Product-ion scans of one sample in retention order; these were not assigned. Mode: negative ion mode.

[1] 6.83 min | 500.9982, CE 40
500.9995 | 1000
480.9983 | 597
461.0017 | 569
458.3384 | 156
454.9994 | 198
440.9749 | 593
433.0052 | 139
420.9902 | 467
400.9869 | 364
396.9902 | 184
376.9831 | 289
372.9887 | 145
357.0176 | 196
356.9731 | 168
354.9792 | 181
352.9834 | 173
350.9886 | 260
340.9836 | 167
337.0095 | 251
332.9914 | 140
328.9827 | 263
326.9867 | 229
317.0027 | 208
314.9860 | 150
312.9891 | 152
310.9912 | 138
296.9955 | 403
290.9868 | 444
284.9739 | 150
276.9897 | 377
244.9830 | 144
240.9885 | 177
219.0809 | 609
219.0547 | 310
92.9946 | 204
78.9577 | 251

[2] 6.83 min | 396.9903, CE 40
396.9875 | 1000
376.9795 | 527
356.9753 | 521
348.9886 | 47
336.9889 | 240
328.9804 | 207
326.9862 | 117
316.9881 | 156
308.9954 | 112
306.9814 | 96
296.9944 | 118
290.9857 | 473
288.9900 | 159
287.9830 | 68
278.9856 | 55
276.9879 | 63
268.9828 | 62
264.9911 | 57
260.9164 | 57
252.9881 | 96
240.9881 | 225
228.9877 | 49
228.2035 | 88
227.2012 | 47
209.0022 | 47
202.9925 | 48
192.9279 | 352
178.9894 | 55
146.9221 | 266
115.9195 | 108
112.9848 | 85
102.9324 | 83
92.9943 | 50
90.9324 | 331
60.0163 | 41
59.0126 | 204

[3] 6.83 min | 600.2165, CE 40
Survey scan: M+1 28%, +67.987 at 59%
532.2320 | 38
465.2441 | 30
464.2384 | 751
457.0107 | 29
440.0109 | 30
416.9978 | 38
412.9987 | 25
386.1925 | 28
376.9843 | 55
369.1862 | 28
296.2669 | 76
295.2663 | 38
275.1704 | 29
268.2023 | 34
267.2268 | 27
267.1965 | 1000
266.0073 | 28
215.9353 | 27
196.0376 | 108
151.0948 | 24
146.9220 | 36
140.0109 | 54
127.1117 | 64
112.9842 | 138
78.9577 | 210

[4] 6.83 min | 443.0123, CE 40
422.9901 | 738
402.9809 | 938
382.9909 | 642
374.9912 | 211
362.9836 | 627
356.9765 | 120
356.7946 | 105
354.9852 | 139
352.9814 | 188
342.9777 | 443
338.9847 | 129
334.9914 | 181
326.9876 | 264
322.9947 | 202
318.9818 | 102
314.9853 | 603
306.9207 | 144
296.9954 | 124
292.9851 | 123
290.9865 | 270
278.9818 | 118
276.9879 | 159
274.9923 | 123
266.9864 | 197
264.9869 | 126
252.9890 | 136
240.9891 | 159
238.9946 | 130
238.9314 | 492
218.1678 | 472
218.1409 | 487
180.9902 | 108
112.9844 | 338
102.9555 | 1000
92.9948 | 125
68.9947 | 140

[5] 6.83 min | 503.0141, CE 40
483.0034 | 289
464.3784 | 63
462.9949 | 260
442.9876 | 190
435.2536 | 403
422.9931 | 186
414.9853 | 187
402.9884 | 136
396.9914 | 61
394.9984 | 71
382.9922 | 70
378.9828 | 91
376.9865 | 171
374.9900 | 92
362.9849 | 96
354.9822 | 103
342.9852 | 80
338.9886 | 81
334.9905 | 82
326.9878 | 158
318.9837 | 62
314.9869 | 70
304.9870 | 66
302.9877 | 87
290.9867 | 173
278.9885 | 75
267.2327 | 1000
267.1975 | 151
240.9895 | 120
224.7874 | 111
218.1791 | 84
218.1396 | 218
167.0095 | 81
154.9915 | 64
78.9578 | 65
68.9949 | 65

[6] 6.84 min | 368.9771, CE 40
368.9751 | 1000
348.9889 | 548
340.9830 | 94
328.9804 | 657
308.9952 | 172
304.9828 | 80
302.9867 | 100
301.1225 | 130
300.9906 | 108
288.9863 | 233
284.9979 | 71
282.9819 | 111
280.9854 | 111
278.9856 | 73
264.9907 | 90
254.9864 | 74
252.9886 | 191
244.9840 | 60
240.9889 | 62
232.9827 | 77
232.9133 | 64
218.9852 | 101
218.0579 | 375
216.9890 | 113
204.9892 | 105
178.9922 | 57
174.9553 | 106
172.1416 | 129
171.1379 | 542
168.9886 | 444
164.9259 | 234
146.9597 | 66
136.9312 | 99
118.9913 | 60
116.9944 | 78
78.9577 | 298

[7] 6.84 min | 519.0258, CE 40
499.0095 | 309
478.9951 | 311
458.9958 | 277
451.2903 | 92
438.9920 | 292
418.9929 | 197
398.9960 | 112
395.0137 | 140
392.9744 | 128
390.9836 | 116
378.9818 | 131
375.0037 | 368
369.9872 | 107
362.9889 | 88
354.9962 | 342
352.9821 | 200
350.9870 | 144
334.9928 | 399
328.9818 | 142
324.9932 | 92
314.9844 | 715
302.9873 | 203
283.2630 | 224
278.9889 | 135
266.9864 | 175
264.9908 | 253
248.0971 | 192
218.0480 | 1000
191.8632 | 87
152.9946 | 121
134.0459 | 979
110.9745 | 134
110.9454 | 94
96.9685 | 97
92.9944 | 113
78.9578 | 600

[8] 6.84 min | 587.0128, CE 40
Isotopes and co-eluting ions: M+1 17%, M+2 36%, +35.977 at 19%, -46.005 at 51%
587.0112 | 408
567.0068 | 228
547.0199 | 162
526.9949 | 209
519.5318 | 144
506.9968 | 185
486.9923 | 148
466.9847 | 171
462.9941 | 235
442.9928 | 313
422.9893 | 381
408.9879 | 168
402.9790 | 867
374.9959 | 173
372.9910 | 218
352.9836 | 216
314.9839 | 199
312.9549 | 121
302.9885 | 182
302.9121 | 143
294.9996 | 144
264.9896 | 162
219.1049 | 1000
216.9897 | 166
166.9917 | 141
110.9747 | 174
78.9580 | 229

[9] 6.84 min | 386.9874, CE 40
386.9873 | 1000
366.9774 | 627
346.9894 | 342
338.9876 | 123
326.9839 | 461
318.9812 | 158
317.6719 | 36
316.9842 | 123
306.9826 | 140
302.9868 | 48
298.9985 | 60
290.9847 | 202
288.9908 | 44
286.9896 | 66
282.9792 | 51
278.9836 | 82
276.9886 | 117
268.9844 | 48
266.9861 | 57
258.9984 | 46
254.9860 | 66
252.9884 | 78
243.0046 | 54
240.9888 | 156
238.9918 | 84
222.9991 | 53
216.9893 | 109
202.9908 | 52
182.8975 | 46
136.8932 | 54
112.9842 | 124
108.9812 | 38
101.8485 | 37
92.9945 | 62
68.9944 | 59
55.0589 | 39

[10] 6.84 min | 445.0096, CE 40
424.9893 | 660
404.9820 | 604
384.9858 | 510
378.9882 | 129
376.9866 | 133
364.9810 | 895
358.9947 | 103
356.9859 | 152
354.9964 | 112
344.9938 | 134
340.9850 | 182
338.9852 | 191
336.9898 | 91
326.9859 | 146
324.9915 | 250
318.9832 | 310
316.9825 | 120
314.9854 | 187
308.9945 | 180
306.9844 | 97
300.9909 | 181
290.9875 | 317
288.9899 | 163
280.9841 | 142
276.9890 | 195
268.9820 | 94
264.9902 | 96
252.9897 | 183
240.9904 | 275
233.0030 | 90
218.0039 | 1000
188.9971 | 105
182.0012 | 87
112.9846 | 154
104.9528 | 328
68.9948 | 148

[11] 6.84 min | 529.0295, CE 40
509.0022 | 698
488.9944 | 583
468.9982 | 1000
448.9915 | 812
428.9904 | 360
408.9870 | 480
402.9791 | 430
400.9851 | 374
388.9928 | 400
384.9957 | 350
364.9915 | 515
362.9864 | 472
352.9856 | 467
344.9915 | 319
340.9856 | 353
332.9966 | 278
324.9907 | 675
320.9962 | 473
314.9868 | 383
312.9888 | 301
296.9929 | 270
290.9879 | 322
276.9896 | 280
237.0814 | 214
176.1755 | 212
130.9423 | 314
78.9579 | 250
68.9946 | 410

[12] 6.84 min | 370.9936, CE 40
370.9886 | 1000
350.9826 | 441
330.9837 | 392
322.9922 | 125
310.9945 | 153
304.9821 | 163
302.9844 | 422
290.9840 | 287
286.9933 | 49
282.9994 | 62
270.9995 | 72
266.9854 | 105
264.9889 | 147
262.9936 | 107
254.9862 | 115
250.9920 | 53
246.9988 | 54
244.9833 | 77
242.9862 | 112
240.9885 | 59
235.9254 | 94
226.9916 | 49
224.7775 | 50
219.2698 | 116
216.9888 | 101
214.9916 | 46
204.9900 | 51
178.9909 | 46
174.9545 | 45
170.9866 | 55
166.9230 | 117
116.9945 | 55
103.9195 | 50
92.9944 | 89
78.9578 | 91
68.9940 | 48

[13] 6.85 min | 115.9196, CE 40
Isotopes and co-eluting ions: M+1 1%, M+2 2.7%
115.9197 | 1000
100.9247 | 8
99.9246 | 344

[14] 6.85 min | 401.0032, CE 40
380.9839 | 573
360.9894 | 623
359.8890 | 62
352.9822 | 291
340.9808 | 1000
330.9818 | 61
320.9942 | 311
316.9837 | 91
314.9868 | 196
312.9891 | 142
310.9903 | 61
300.9883 | 291
296.9947 | 95
294.9802 | 111
292.9823 | 140
290.9848 | 342
280.9806 | 66
276.9901 | 157
272.9957 | 73
266.9859 | 223
264.9899 | 220
256.9839 | 107
252.9895 | 162
246.9993 | 71
244.9834 | 75
228.9886 | 138
226.9903 | 75
218.9394 | 449
216.9883 | 175
196.8686 | 62
178.9917 | 68
117.8668 | 62
112.9841 | 182
108.9889 | 57
92.9944 | 96
61.9871 | 70

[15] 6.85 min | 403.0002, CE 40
382.9901 | 924
362.9840 | 875
354.9839 | 124
342.9771 | 763
339.0067 | 110
334.9895 | 222
322.9941 | 365
318.9884 | 112
316.9807 | 504
314.9840 | 898
302.9877 | 340
298.9924 | 307
296.9977 | 106
294.9995 | 147
292.9835 | 250
282.9991 | 195
278.9859 | 261
276.9886 | 158
274.9922 | 217
267.2315 | 532
266.9847 | 493
266.8536 | 103
264.9896 | 188
254.9857 | 140
228.9877 | 138
226.9913 | 124
216.9883 | 158
204.9900 | 122
198.9299 | 450
152.9949 | 173
130.9430 | 997
116.9945 | 122
115.9194 | 1000
100.9323 | 320
92.9946 | 153
68.9943 | 115

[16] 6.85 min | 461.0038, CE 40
440.9850 | 798
420.9860 | 847
400.9836 | 882
390.9809 | 130
380.9817 | 461
372.9896 | 166
360.9925 | 250
352.9797 | 598
350.9869 | 201
340.9861 | 207
334.9911 | 222
332.9970 | 135
330.9798 | 153
324.9894 | 158
314.9864 | 414
312.9897 | 378
302.9831 | 166
284.9991 | 132
266.9863 | 133
264.9875 | 274
240.9894 | 156
228.9886 | 168
218.2733 | 198
218.2477 | 1000
116.9949 | 145
78.9583 | 125
68.9944 | 165

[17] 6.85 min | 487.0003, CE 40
486.9984 | 1000
466.9911 | 602
446.9938 | 619
426.9816 | 596
406.9885 | 349
386.9899 | 288
380.9853 | 177
376.9889 | 130
366.9840 | 191
363.0058 | 243
358.9945 | 258
350.9873 | 155
343.0001 | 527
340.9845 | 175
338.9831 | 572
338.9458 | 138
322.9924 | 680
318.9844 | 119
316.9835 | 194
314.9857 | 196
302.9840 | 708
300.9888 | 132
298.9927 | 157
298.7309 | 129
290.9862 | 406
266.9871 | 258
252.9895 | 256
250.9925 | 124
240.9871 | 172
219.9731 | 583
216.9877 | 148
204.9899 | 125
196.0365 | 149
154.9907 | 125
78.9579 | 333
68.9944 | 130

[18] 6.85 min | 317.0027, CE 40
296.9956 | 32
276.9883 | 30
266.9858 | 29
256.9816 | 22
248.9595 | 29
180.9722 | 104
112.9845 | 1000

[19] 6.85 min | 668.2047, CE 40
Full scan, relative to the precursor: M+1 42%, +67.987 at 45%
532.2284 | 78
490.7398 | 43
464.2400 | 714
296.2663 | 94
267.1964 | 1000
218.1170 | 472
196.0374 | 132
112.9843 | 302
78.9576 | 196
58.0813 | 44

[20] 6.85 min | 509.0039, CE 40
488.9995 | 878
469.0037 | 664
448.9872 | 852
428.9883 | 685
418.4209 | 188
408.9897 | 638
400.9868 | 394
388.9852 | 531
385.0057 | 205
380.9819 | 185
360.9969 | 206
352.9850 | 369
350.9883 | 236
344.9967 | 246
342.9817 | 231
324.9899 | 324
320.9949 | 203
316.9922 | 188
314.9861 | 425
312.9900 | 218
304.9134 | 1000
302.9860 | 258
292.9848 | 256
290.9852 | 232
264.9889 | 235
252.9889 | 216
240.9901 | 244
224.7772 | 322
218.1324 | 344
218.0957 | 664
216.9890 | 236
190.9930 | 188
174.9552 | 817
146.9603 | 569
112.9842 | 250
92.9950 | 292

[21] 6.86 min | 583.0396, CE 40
563.0042 | 74
543.0081 | 65
503.0031 | 72
482.9910 | 46
458.9988 | 40
439.0154 | 71
419.0093 | 107
416.9804 | 41
412.9948 | 45
399.0014 | 79
390.9812 | 54
388.9954 | 33
378.9988 | 129
378.9203 | 56
374.9908 | 43
358.9934 | 135
356.9975 | 32
354.9820 | 38
352.9830 | 86
338.9839 | 171
328.9929 | 37
314.9853 | 32
310.9308 | 224
308.9957 | 36
302.9867 | 76
288.9882 | 44
264.9875 | 37
262.9950 | 48
242.9428 | 402
218.2352 | 280
174.9552 | 1000
148.1959 | 33
146.9599 | 457
92.9946 | 32
78.9578 | 32
68.9944 | 47

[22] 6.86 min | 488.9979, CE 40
468.9954 | 846
455.4196 | 162
448.9897 | 718
428.9825 | 1000
421.2383 | 275
408.9902 | 713
404.9860 | 199
402.9854 | 190
388.9824 | 680
380.9795 | 338
368.9889 | 247
364.9812 | 161
358.9919 | 175
355.6637 | 156
352.9823 | 174
352.8532 | 172
342.9828 | 298
320.9948 | 299
316.9819 | 163
314.9872 | 413
312.9890 | 179
300.9905 | 300
284.9303 | 373
278.9859 | 207
266.9845 | 276
253.2179 | 701
226.9936 | 192
216.9438 | 155
152.9947 | 177
148.9559 | 594
120.9612 | 215
118.9790 | 155
112.9839 | 154
102.9481 | 186
78.9578 | 363
68.9944 | 327

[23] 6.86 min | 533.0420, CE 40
512.9994 | 149
472.9993 | 125
466.2583 | 95
465.2428 | 979
464.2356 | 284
452.9855 | 129
432.9940 | 124
412.9907 | 124
408.9877 | 91
392.9897 | 86
388.9806 | 66
376.9873 | 80
368.9778 | 113
360.9918 | 69
349.0107 | 104
340.9852 | 113
338.9876 | 80
336.9917 | 66
329.0007 | 74
324.9905 | 104
322.9914 | 70
314.9840 | 70
308.9965 | 157
302.9860 | 90
296.2668 | 183
295.2657 | 87
290.9866 | 151
288.9907 | 122
269.2116 | 134
268.1999 | 1000
267.1964 | 771
266.9872 | 64
196.0374 | 117
140.0108 | 73
92.9944 | 73
78.9578 | 307

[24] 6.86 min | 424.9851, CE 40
404.9844 | 829
384.9879 | 798
376.9842 | 179
364.9805 | 1000
356.9800 | 125
344.9955 | 272
340.9865 | 125
338.9879 | 137
324.9917 | 306
318.9818 | 233
316.9903 | 134
314.9879 | 177
306.9852 | 78
304.9850 | 111
296.9963 | 172
290.9867 | 317
288.9898 | 142
278.9852 | 188
276.9901 | 239
274.9905 | 95
268.9863 | 156
256.2360 | 135
254.9865 | 88
252.9896 | 168
240.9895 | 153
228.9912 | 136
227.2010 | 483
224.7752 | 141
204.9888 | 112
174.9550 | 76
112.9844 | 126
78.9576 | 103
68.9949 | 163
62.0821 | 78

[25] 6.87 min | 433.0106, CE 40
412.9926 | 493
392.9818 | 394
372.9871 | 354
364.9805 | 215
352.9820 | 485
348.9874 | 57
346.9929 | 55
344.9915 | 78
332.9955 | 195
328.9828 | 134
326.9866 | 108
324.9902 | 129
316.9804 | 52
312.9896 | 147
308.9956 | 98
306.9789 | 108
304.9849 | 91
302.9866 | 152
296.9951 | 78
292.9842 | 78
288.9900 | 82
284.9731 | 1000
278.9845 | 95
276.9892 | 123
268.9821 | 73
268.9433 | 340
267.9011 | 52
266.9614 | 83
264.9883 | 75
256.9843 | 101
240.9888 | 141
238.9921 | 51
228.9875 | 73
203.9906 | 49
192.9885 | 63
92.9949 | 62

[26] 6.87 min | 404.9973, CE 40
404.9936 | 1000
384.9891 | 505
376.9847 | 54
364.9810 | 629
346.3738 | 52
344.9894 | 260
338.9987 | 59
324.9886 | 231
318.9810 | 76
316.9814 | 106
314.9865 | 118
304.9867 | 166
298.9911 | 53
296.9955 | 77
290.9846 | 124
288.9901 | 82
281.0030 | 100
278.9879 | 160
276.9900 | 155
268.9852 | 70
268.8692 | 173
266.9859 | 92
260.9966 | 101
254.9860 | 63
252.9887 | 70
240.9895 | 222
228.9897 | 55
224.9956 | 58
200.8804 | 273
172.8855 | 131
116.9947 | 51
108.9902 | 41
92.9950 | 90
68.9947 | 74

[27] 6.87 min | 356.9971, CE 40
336.9878 | 765
331.3933 | 67
328.9829 | 133
317.9882 | 86
316.9799 | 1000
308.9965 | 125
296.9954 | 492
292.9820 | 363
290.9863 | 314
288.9903 | 387
276.9874 | 495
268.9829 | 390
266.9867 | 577
260.1414 | 59
257.0037 | 130
252.9898 | 74
242.9853 | 62
240.9891 | 337
208.9827 | 79
204.9886 | 96
202.9930 | 163
192.9890 | 189
178.9914 | 109
154.9920 | 111
130.9911 | 58
116.9947 | 150
112.9846 | 67
92.9945 | 129
78.9578 | 89
68.9947 | 83
64.0078 | 64
61.9994 | 64

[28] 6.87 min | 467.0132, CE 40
446.9898 | 40
426.9814 | 57
406.9838 | 30
386.9930 | 34
340.9837 | 30
338.9864 | 31
302.9859 | 32
290.9872 | 30
270.2154 | 483
269.2121 | 1000
268.1993 | 29
267.1957 | 36
252.2046 | 64
251.2011 | 131
218.9006 | 68
214.0479 | 40
196.0377 | 80
171.1014 | 36
169.1216 | 23
156.1090 | 22
155.1066 | 68
140.0102 | 50
78.9578 | 179

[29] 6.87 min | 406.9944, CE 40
406.9945 | 1000
386.9877 | 708
366.9785 | 750
346.9897 | 571
342.9808 | 72
340.9829 | 122
339.1664 | 115
338.9885 | 220
326.9850 | 511
322.9904 | 97
318.9839 | 232
316.9871 | 166
306.9998 | 105
302.9869 | 83
296.9983 | 69
290.9847 | 319
280.9836 | 70
278.9877 | 80
276.9901 | 129
268.9836 | 91
262.9930 | 70
262.8600 | 69
254.9850 | 67
252.9895 | 188
250.9921 | 83
240.9888 | 118
220.1085 | 257
218.8696 | 67
214.9928 | 77
180.9888 | 88
174.8782 | 95
170.9860 | 70
152.9949 | 409
92.9947 | 115
78.9579 | 289
68.9946 | 69

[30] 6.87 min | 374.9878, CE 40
374.9856 | 1000
354.9781 | 598
334.9891 | 375
326.9856 | 147
314.9836 | 560
306.9769 | 182
304.9817 | 48
294.9951 | 54
290.9862 | 43
288.9905 | 84
286.9938 | 61
278.9856 | 72
276.9894 | 33
274.9931 | 70
268.9846 | 125
266.9862 | 91
264.9885 | 104
246.9977 | 85
240.9890 | 168
238.9937 | 32
238.9307 | 122
228.9875 | 56
226.9934 | 55
220.9828 | 44
218.9874 | 47
218.2687 | 338
216.9895 | 43
202.9912 | 45
192.9884 | 47
190.9913 | 38
170.9440 | 48
154.9915 | 97
112.9840 | 164
102.9556 | 615
84.0158 | 31
68.9944 | 69

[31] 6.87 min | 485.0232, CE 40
464.9880 | 995
444.9921 | 993
424.9904 | 712
404.9841 | 773
396.9904 | 234
395.9827 | 239
384.9885 | 503
380.9941 | 312
378.9889 | 288
376.9873 | 592
364.9854 | 406
360.9873 | 243
358.9896 | 294
340.9792 | 1000
338.9875 | 405
328.9828 | 235
326.9866 | 577
320.9965 | 350
318.9827 | 218
316.9829 | 424
314.9883 | 399
308.9963 | 293
302.9876 | 236
298.9937 | 250
290.9866 | 357
288.9894 | 430
266.9868 | 279
242.9842 | 211
224.7954 | 238
224.7739 | 282
218.9903 | 224
218.2777 | 367
218.2416 | 453
216.9884 | 232
112.9840 | 225
78.9578 | 297

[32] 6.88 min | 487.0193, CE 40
466.9962 | 799
446.9878 | 970
426.9849 | 1000
406.9908 | 775
386.9898 | 694
383.0087 | 202
380.9849 | 218
378.9835 | 238
376.9848 | 314
366.9814 | 365
362.9999 | 243
360.9932 | 180
358.9935 | 401
352.9791 | 227
342.9972 | 602
340.9818 | 461
338.9858 | 359
336.9885 | 192
322.9916 | 843
316.9801 | 225
302.9855 | 970
300.9890 | 263
290.9871 | 355
288.9895 | 340
264.9865 | 263
100.9324 | 179
92.9942 | 294
78.9573 | 196
68.9943 | 223
54.9461 | 191

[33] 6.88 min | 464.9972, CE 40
464.9920 | 29
297.2702 | 22
296.2673 | 235
295.2640 | 67
269.2117 | 40
268.2000 | 253
267.2314 | 58
267.1968 | 1000
223.2064 | 25
214.0476 | 26
196.0372 | 108
152.9947 | 20
140.0106 | 58
127.1117 | 22
125.0958 | 21
78.9578 | 197

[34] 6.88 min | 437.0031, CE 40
416.9790 | 500
396.9870 | 459
376.9822 | 518
369.1885 | 175
368.1847 | 102
356.9885 | 177
352.9841 | 82
336.9937 | 165
332.9780 | 84
330.9818 | 83
328.9832 | 111
326.9858 | 226
316.9850 | 147
308.9940 | 88
304.9827 | 99
302.9852 | 164
293.0029 | 114
290.9848 | 238
288.9901 | 210
272.9951 | 90
269.2413 | 139
269.2112 | 427
268.2360 | 1000
268.2005 | 161
267.2339 | 244
267.2009 | 88
266.9866 | 118
252.9896 | 216
240.9904 | 140
232.9154 | 114
216.9891 | 90
174.9544 | 90
172.1416 | 190
171.1381 | 433
164.9265 | 202
78.9580 | 181

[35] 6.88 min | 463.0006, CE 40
462.9991 | 29
402.9803 | 22
295.2642 | 1000
267.1966 | 73
185.0213 | 26
167.0106 | 21
110.9840 | 27
78.9578 | 50

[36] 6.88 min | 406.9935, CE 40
406.9948 | 1000
386.9866 | 530
366.9796 | 673
346.9908 | 500
342.9810 | 99
340.9845 | 94
339.1654 | 61
338.9875 | 208
338.8733 | 70
326.9829 | 476
318.9825 | 225
316.9840 | 158
306.9991 | 59
302.9865 | 94
300.9884 | 95
290.9852 | 317
288.9900 | 83
286.9919 | 70
280.8685 | 80
276.9896 | 76
254.9838 | 59
252.9900 | 184
250.9929 | 96
240.9888 | 118
228.9874 | 58
224.7930 | 52
218.9038 | 173
218.8565 | 68
204.9866 | 65
174.8771 | 83
170.9260 | 58
166.9628 | 55
152.9950 | 435
92.9943 | 76
90.9496 | 50
78.9576 | 245

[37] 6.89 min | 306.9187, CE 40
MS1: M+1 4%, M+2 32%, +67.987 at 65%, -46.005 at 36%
286.9896 | 191
278.9841 | 91
266.9839 | 434
258.9974 | 34
247.0000 | 93
240.9896 | 91
238.9928 | 49
238.9320 | 25
226.9922 | 69
222.9989 | 31
218.9876 | 53
216.9886 | 105
202.9920 | 26
190.9915 | 38
187.0392 | 32
178.9917 | 29
170.9433 | 68
154.9921 | 34
152.9955 | 21
116.9950 | 39
115.9195 | 21
112.9844 | 110
108.9896 | 24
102.9555 | 1000
92.9946 | 27
68.9946 | 30

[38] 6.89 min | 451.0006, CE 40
430.9865 | 263
410.9842 | 247
390.9799 | 392
370.9905 | 165
366.9857 | 47
362.9858 | 52
360.9879 | 46
350.9833 | 150
344.9783 | 45
342.9823 | 68
340.9847 | 119
334.9935 | 47
326.9878 | 89
314.9860 | 113
306.9783 | 45
302.9878 | 118
300.9900 | 56
290.9863 | 53
287.0142 | 52
283.2641 | 1000
278.9865 | 50
276.9892 | 52
266.9867 | 59
264.9891 | 43
254.9852 | 41
253.2178 | 129
252.9905 | 46
246.9985 | 53
240.9875 | 55
238.9935 | 42
228.9883 | 43
226.9922 | 48
216.9891 | 48
185.0219 | 51
116.9941 | 52
78.9578 | 84

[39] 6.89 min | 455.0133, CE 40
434.9885 | 686
423.3240 | 304
414.9810 | 803
403.3741 | 104
394.9906 | 612
374.9878 | 411
368.9773 | 148
364.9832 | 166
354.9825 | 368
350.9980 | 137
346.9932 | 157
330.9975 | 371
328.9840 | 307
326.9852 | 443
324.9928 | 103
318.9794 | 119
310.9930 | 324
306.9945 | 101
304.9851 | 119
302.9855 | 110
290.9852 | 577
288.9887 | 137
287.2222 | 1000
276.9892 | 142
268.9810 | 106
240.9884 | 142
227.2007 | 173
216.9886 | 109
114.9883 | 139
112.9842 | 223
108.9887 | 82
92.9945 | 121
78.9579 | 98
68.9944 | 107

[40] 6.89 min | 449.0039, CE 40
428.9905 | 989
408.9871 | 1000
388.9850 | 847
368.9744 | 549
362.9881 | 123
359.9811 | 151
348.9903 | 331
340.9880 | 352
314.9877 | 147
314.7769 | 116
304.9994 | 185
302.9861 | 557
300.9883 | 269
292.9833 | 173
290.9849 | 275
281.2485 | 701
281.0009 | 143
278.9856 | 199
276.9889 | 126
264.9901 | 350
262.9946 | 152
260.9981 | 143
240.9893 | 270
235.8123 | 107
226.9972 | 111
224.9953 | 128
216.9878 | 133
190.9921 | 120
178.9930 | 122
152.9946 | 160
78.9578 | 243

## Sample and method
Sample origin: Edwardsiella tarda
Acquired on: Agilent 6470A
Medium: M9 minimal medium
Strain: ATCC 15947
Material: Bacterial cells
Time: 5 h
Treatment: control (no arginine)
This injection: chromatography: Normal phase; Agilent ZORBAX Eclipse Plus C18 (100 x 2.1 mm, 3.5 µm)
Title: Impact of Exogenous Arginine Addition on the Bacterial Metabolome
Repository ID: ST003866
